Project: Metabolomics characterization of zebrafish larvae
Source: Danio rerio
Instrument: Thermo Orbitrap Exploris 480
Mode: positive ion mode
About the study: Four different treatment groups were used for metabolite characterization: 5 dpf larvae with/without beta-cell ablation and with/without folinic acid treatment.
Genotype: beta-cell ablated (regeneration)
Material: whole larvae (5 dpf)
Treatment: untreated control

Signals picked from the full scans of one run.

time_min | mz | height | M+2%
2.24 | 295.227 | 1.2e6 | -
2.24 | 309.206 | 1.1e6 | -
2.24 | 326.196 | 1.0e6 | -
2.24 | 814.633 | 9.4e5 | -
2.24 | 407.302 | 9.0e5 | -
2.24 | 336.184 | 8.3e5 | -
2.25 | 376.259 | 3.2e7 | 3
2.25 | 393.286 | 3.2e7 | 3
2.25 | 417.336 | 1.3e7 | 5
2.25 | 470.384 | 7.9e6 | -
2.25 | 399.326 | 2.8e6 | 6
2.25 | 311.186 | 1.1e6 | -
2.25 | 435.347 | 8.6e5 | -
2.27 | 550.341 | 3.7e7 | 7
2.29 | 81.045 | 1.8e6 | -
2.29 | 325.201 | 8.3e5 | -
2.30 | 267.196 | 8.9e5 | -
2.31 | 285.123 | 4.8e6 | -
2.34 | 404.220 | 1.0e6 | -
2.34 | 255.159 | 8.9e5 | -
2.35 | 208.097 | 1.7e7 | 1
2.35 | 880.512 | 1.1e7 | -
2.35 | 228.196 | 1.1e7 | 1
2.35 | 249.206 | 8.1e6 | 1
2.35 | 162.055 | 6.6e6 | -
2.35 | 387.193 | 5.4e6 | 3
2.35 | 296.258 | 5.4e6 | -
2.35 | 180.065 | 1.9e6 | -
2.35 | 356.280 | 1.2e6 | -
2.35 | 776.655 | 9.7e5 | -
2.35 | 171.138 | 9.4e5 | -
2.35 | 584.605 | 8.6e5 | -
2.35 | 368.264 | 8.1e5 | -
2.36 | 225.123 | 4.2e6 | -
2.37 | 266.233 | 2.5e6 | 19
2.38 | 882.525 | 4.0e6 | 15
2.38 | 298.274 | 1.4e6 | -
2.38 | 274.165 | 1.2e6 | -
2.38 | 444.332 | 1.0e6 | -
2.38 | 400.306 | 9.7e5 | -
